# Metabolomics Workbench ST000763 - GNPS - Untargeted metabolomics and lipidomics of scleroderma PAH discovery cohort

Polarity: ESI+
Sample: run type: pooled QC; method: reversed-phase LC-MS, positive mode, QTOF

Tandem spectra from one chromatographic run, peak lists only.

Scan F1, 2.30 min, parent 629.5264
89.0608 (13)
133.0854 (31)
134.0891 (7)
177.1116 (18)
178.1148 (6)
221.1380 (6)
327.2008 (3)
371.2287 (4)
372.2304 (5)
415.2534 (81)
416.2562 (100)
547.3565 (7)
612.4752 (23)

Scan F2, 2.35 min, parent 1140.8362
487.2803 (5)
546.3525 (100)
547.3557 (2)
1140.8357 (80)

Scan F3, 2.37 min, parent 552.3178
88.1139 (22)
104.1077 (1)
119.0877 (1)
120.0898 (1)
184.0723 (5)
185.0781 (1)
186.0788 (1)
226.1170 (1)
235.1462 (2)
238.1665 (1)
239.1725 (1)
256.3031 (1)
279.2421 (1)
311.1328 (1)
331.1439 (4)
449.2537 (2)
455.1392 (3)
465.2206 (1)
496.3311 (1)
499.3711 (1)
499.4432 (1)
510.3494 (1)
511.1978 (5)
517.3986 (2)
517.4283 (2)
522.2816 (1)
534.4648 (1)
535.2883 (8)
535.4316 (3)
552.3238 (100)

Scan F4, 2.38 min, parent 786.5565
184.0750 (5)
256.3000 (100)
487.2794 (2)
504.2905 (4)
524.3736 (4)
530.3708 (2)
531.2796 (10)
546.3525 (14)
701.4274 (2)
727.4175 (3)
786.5576 (65)

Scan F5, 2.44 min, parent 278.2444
57.0741 (1)
69.0687 (2)
71.0545 (1)
89.0613 (2)
98.9755 (8)
104.9870 (1)
158.0112 (17)
192.0945 (1)
192.1062 (1)
194.0566 (1)
194.0743 (2)
194.1077 (2)
195.0409 (1)
195.1145 (1)
218.0677 (1)
218.0813 (1)
219.1095 (1)
236.1682 (2)
237.0804 (1)
243.1366 (1)
261.1904 (1)
261.2448 (10)
278.2463 (100)

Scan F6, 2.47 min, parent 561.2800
59.0628 (6)
281.1666 (1)
305.2194 (1)
305.2539 (1)
441.1646 (1)
501.2172 (2)
501.3088 (2)
501.3383 (2)
543.3372 (2)
543.3931 (1)
544.1452 (1)
544.3905 (1)
544.4545 (2)
561.2883 (100)

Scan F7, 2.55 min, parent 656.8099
337.0241 (2)
393.0871 (3)
525.1821 (8)
526.1877 (4)
527.1887 (8)
528.1914 (2)
581.2414 (34)
582.2487 (11)
583.2471 (36)
584.2518 (12)
616.1762 (3)
637.3043 (100)
638.3088 (10)
639.3111 (92)
640.3140 (42)
648.2975 (5)
654.3292 (14)
656.8050 (40)

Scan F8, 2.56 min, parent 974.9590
525.1815 (2)
581.2421 (16)
582.2402 (3)
637.3052 (100)
638.3103 (11)
639.3078 (6)
641.3202 (2)
654.3322 (16)
655.3336 (3)
659.2864 (72)
660.2877 (8)
966.4544 (4)
974.9573 (70)

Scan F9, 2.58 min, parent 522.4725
88.1135 (100)
95.0886 (3)
102.1335 (16)
110.1070 (7)
131.0809 (8)
133.0890 (14)
161.1308 (7)
184.0730 (26)
427.3157 (14)
451.3963 (11)
469.3688 (4)
469.3929 (19)
469.4177 (4)
487.1359 (8)
487.4001 (8)
487.4170 (8)
504.3967 (19)
505.2220 (8)
505.2442 (8)
505.4268 (85)
505.4555 (8)

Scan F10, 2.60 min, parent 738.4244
100.1123 (1)
102.0911 (1)
102.1292 (34)
525.1809 (1)
581.2415 (6)
637.3026 (15)
736.0624 (1)
738.4221 (100)

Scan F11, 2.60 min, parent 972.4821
525.1789 (3)
581.2415 (18)
637.3040 (100)
638.3106 (12)
654.3315 (37)
655.3348 (3)
972.4787 (27)

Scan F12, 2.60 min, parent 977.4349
659.2864 (100)
660.2903 (6)
977.4355 (91)

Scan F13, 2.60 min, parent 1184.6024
119.0864 (3)
397.2020 (5)
411.1819 (3)
531.2737 (100)
548.3002 (13)
637.3056 (8)
654.3286 (3)
1184.5952 (41)

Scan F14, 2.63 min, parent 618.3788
88.1133 (37)
119.0856 (1)
337.2349 (1)
338.2374 (1)
339.2509 (1)
340.2538 (1)
531.2724 (6)
559.1699 (2)
618.3776 (100)

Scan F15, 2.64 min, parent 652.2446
184.0748 (8)
321.2071 (2)
579.2210 (3)
616.1808 (3)
635.2894 (100)

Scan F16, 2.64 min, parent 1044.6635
195.1222 (12)
391.2819 (9)
391.3416 (36)
408.3680 (70)
581.2438 (8)
637.3042 (100)
654.3312 (45)
984.5229 (9)
1044.6785 (7)

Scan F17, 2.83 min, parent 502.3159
88.0779 (1)
88.1133 (32)
171.1163 (1)
351.2088 (1)
359.1995 (1)
419.2429 (3)
467.2838 (2)
485.2185 (1)
485.3771 (3)
500.7253 (1)
502.3179 (100)

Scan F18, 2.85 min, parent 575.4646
88.1139 (2)
89.1146 (1)
119.0865 (1)
161.1313 (1)
215.1406 (1)
223.0500 (1)
271.2134 (1)
279.1208 (3)
279.2262 (2)
291.2387 (1)
305.2520 (1)
321.0279 (4)
335.1766 (5)
377.0896 (10)
387.3697 (2)
389.3415 (1)
393.2956 (1)
403.3574 (4)
415.3576 (2)
425.3344 (2)
431.3485 (2)
433.1534 (47)
433.3335 (4)
447.3488 (4)
461.3599 (2)
507.2430 (1)
511.4523 (1)
512.2969 (1)
515.3378 (2)
521.4229 (1)
521.4471 (2)
531.2757 (2)
539.4500 (5)
543.4053 (2)
557.4548 (30)
575.4634 (100)

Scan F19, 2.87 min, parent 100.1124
53.0420 (7)
54.9887 (4)
55.0573 (100)
59.0647 (4)
83.0871 (64)
100.1138 (83)

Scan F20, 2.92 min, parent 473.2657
59.0625 (18)
88.0819 (1)
88.1150 (25)
301.1501 (1)
316.1821 (2)
326.9650 (1)
413.2663 (10)
414.2679 (8)
418.3962 (3)
420.3959 (5)
438.3909 (1)
473.2687 (100)

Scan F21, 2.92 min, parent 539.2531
88.1142 (1)
107.0431 (1)
107.0516 (1)
117.0679 (1)
119.0816 (1)
129.0709 (1)
131.0861 (2)
133.0627 (2)
141.0679 (1)
144.0582 (1)
159.0815 (27)
175.0154 (9)
176.1455 (1)
207.1844 (1)
223.1737 (2)
224.0682 (1)
224.1661 (2)
225.0601 (1)
231.0778 (10)
253.1282 (3)
269.0015 (1)
281.0623 (1)
283.0517 (2)
373.1042 (5)
392.3523 (2)
405.2087 (2)
458.4073 (4)
468.3901 (2)
483.1915 (12)
486.4056 (2)
504.4158 (15)
521.3755 (1)
521.4153 (3)
522.4256 (33)
537.5369 (1)
539.2587 (100)

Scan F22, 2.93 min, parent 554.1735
207.0323 (8)
223.0639 (25)
266.9991 (19)
281.0496 (21)
297.0829 (6)
341.0186 (4)
355.0707 (68)
371.1027 (100)
420.1872 (5)
429.0881 (3)
503.1006 (2)
519.1432 (7)
537.1498 (11)
537.4409 (2)
554.1758 (22)

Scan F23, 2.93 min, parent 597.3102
59.0627 (10)
137.0633 (5)
189.1684 (2)
219.1688 (4)
245.2292 (4)
263.2365 (5)
269.1390 (3)
279.2315 (3)
281.2480 (14)
299.2562 (4)
302.2251 (2)
317.2701 (17)
319.2269 (4)
403.2078 (7)
403.3620 (8)
404.3627 (17)
419.3538 (2)
428.3498 (2)
455.1324 (29)
526.4583 (3)
537.2819 (34)
544.3538 (5)
544.4798 (15)
555.2993 (2)
561.4889 (13)
562.4943 (36)
579.4387 (7)
579.4985 (44)
580.4871 (7)
580.5106 (11)
595.3868 (4)
595.5556 (3)
597.3090 (100)

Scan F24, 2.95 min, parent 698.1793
498.1527 (3)
521.1368 (9)
553.2542 (2)
579.1543 (2)
594.1724 (15)
638.1570 (100)
638.3188 (3)
656.1761 (3)
698.1799 (49)

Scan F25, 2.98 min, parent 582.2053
88.1152 (2)
267.0042 (1)
355.0717 (4)
371.1018 (13)
519.1255 (9)
522.1382 (1)
529.4507 (2)
541.3610 (4)
547.4467 (7)
582.2051 (100)

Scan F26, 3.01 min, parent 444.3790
57.0748 (2)
59.0634 (27)
85.1041 (2)
88.1131 (3)
89.1162 (3)
102.1303 (1)
139.1164 (1)
149.1348 (1)
153.1325 (2)
165.0929 (5)
185.1156 (8)
185.1514 (3)
269.2534 (3)
315.1746 (11)
324.2235 (10)
363.3713 (1)
377.3414 (2)
381.3666 (14)
384.2544 (6)
390.3861 (1)
408.3966 (6)
409.3643 (27)
427.2426 (3)
427.3053 (16)
427.3272 (4)
427.3675 (11)
427.3963 (6)
444.3774 (100)

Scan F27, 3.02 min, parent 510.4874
59.0620 (4)
87.0447 (2)
88.1135 (26)
89.0624 (10)
104.1068 (5)
133.0874 (5)
177.1105 (8)
184.0757 (10)
219.1272 (7)
265.1766 (3)
283.1701 (6)
283.1840 (4)
351.1760 (5)
423.2276 (4)
433.3381 (6)
447.3839 (4)
457.3976 (7)
492.3353 (7)
493.4090 (100)
493.4971 (9)
510.4856 (74)

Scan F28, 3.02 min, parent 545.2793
119.0860 (3)
165.0343 (3)
183.0400 (13)
229.0023 (29)
295.2234 (3)
379.1068 (11)
435.1662 (100)
527.4833 (2)
545.2804 (48)

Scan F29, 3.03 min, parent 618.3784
88.1131 (44)
338.2416 (1)
411.1914 (1)
500.1581 (1)
531.2716 (4)
559.1619 (2)
559.1873 (1)
573.3235 (2)
618.3770 (100)

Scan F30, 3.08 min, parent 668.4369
59.0642 (6)
309.2102 (22)
310.2149 (20)
323.2244 (46)
324.2291 (48)
341.2452 (2)
383.2445 (8)
384.2529 (9)
548.2947 (2)
567.3080 (4)
607.4896 (4)
607.5109 (4)
608.2957 (3)
608.3400 (3)
608.4980 (100)
615.1894 (4)
626.5282 (3)
633.2265 (3)
650.3130 (2)
650.4343 (3)
668.4389 (86)

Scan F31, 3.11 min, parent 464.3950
73.0516 (1)
74.0946 (1)
74.1025 (1)
88.1151 (2)
89.0643 (2)
133.0857 (4)
149.0245 (1)
156.9813 (1)
158.9921 (1)
161.1125 (1)
177.1069 (1)
177.1195 (2)
207.0367 (1)
265.1675 (3)
315.2824 (2)
315.2954 (3)
324.2252 (1)
341.1988 (14)
363.2112 (2)
381.1701 (1)
382.2207 (4)
405.2205 (2)
406.2370 (3)
423.2116 (1)
423.2465 (4)
423.2668 (1)
429.1029 (1)
429.2959 (1)
429.3325 (8)
429.3653 (2)
446.3808 (4)
447.1128 (3)
447.1398 (2)
447.3603 (2)
447.3884 (1)
464.3894 (100)

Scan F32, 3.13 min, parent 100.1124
53.0100 (2)
53.0408 (6)
55.0571 (100)
83.0875 (83)
100.1140 (88)

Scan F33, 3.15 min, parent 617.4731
281.2457 (1)
335.2164 (1)
337.2354 (6)
339.2577 (1)
467.0946 (1)
498.1473 (1)
498.2857 (1)
499.1566 (3)
499.2867 (1)
558.1665 (11)
599.4434 (1)
599.4716 (1)
600.5199 (1)
615.2014 (1)
617.4724 (100)

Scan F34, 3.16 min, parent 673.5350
329.2426 (100)
367.2806 (19)
389.2642 (6)
613.4965 (2)
673.5339 (68)

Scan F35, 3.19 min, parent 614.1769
97.1041 (1)
111.1174 (1)
133.0975 (1)
161.1278 (1)
163.1432 (1)
171.1018 (1)
179.1462 (2)
193.1581 (2)
235.2450 (1)
245.2269 (6)
253.2480 (1)
263.2363 (10)
279.2268 (2)
281.2473 (38)
297.2531 (1)
299.2597 (11)
317.2699 (32)
329.2402 (3)
330.2485 (4)
391.3962 (2)
401.3247 (1)
407.3981 (2)
419.3437 (2)
419.3862 (1)
489.0478 (1)
496.1347 (1)
496.1629 (2)
543.4743 (2)
543.4861 (1)
554.2501 (2)
555.1668 (9)
561.4908 (13)
579.1897 (1)
579.5002 (27)
597.5109 (22)
614.1807 (100)

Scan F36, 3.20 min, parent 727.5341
309.2109 (11)
323.2258 (20)
383.2508 (11)
443.2668 (16)
607.4957 (32)
667.5181 (100)
727.5399 (9)

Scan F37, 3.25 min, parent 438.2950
113.0006 (12)
169.0264 (75)
239.1490 (4)
421.2721 (100)
421.3557 (4)
438.2980 (29)

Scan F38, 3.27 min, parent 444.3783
59.0634 (41)
74.0982 (4)
88.1143 (1)
102.1274 (1)
185.1164 (3)
297.2406 (1)
310.2180 (2)
315.1842 (2)
323.2278 (5)
324.2303 (12)
325.2336 (1)
381.3778 (1)
384.2480 (2)
384.2921 (1)
409.3644 (3)
427.3060 (5)
427.3508 (1)
427.3791 (5)
444.3806 (100)

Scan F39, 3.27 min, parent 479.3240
59.0633 (6)
88.1136 (100)
89.1171 (23)
479.3251 (23)

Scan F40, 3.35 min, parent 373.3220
57.0743 (4)
59.0628 (14)
85.0603 (13)
88.1170 (9)
101.0571 (5)
112.0472 (5)
113.0512 (59)
129.0508 (37)
130.0636 (41)
131.0626 (22)
148.0717 (18)
261.2052 (16)
271.9465 (48)
272.1224 (16)
313.1421 (17)
355.3309 (36)
356.1163 (100)
357.0576 (9)
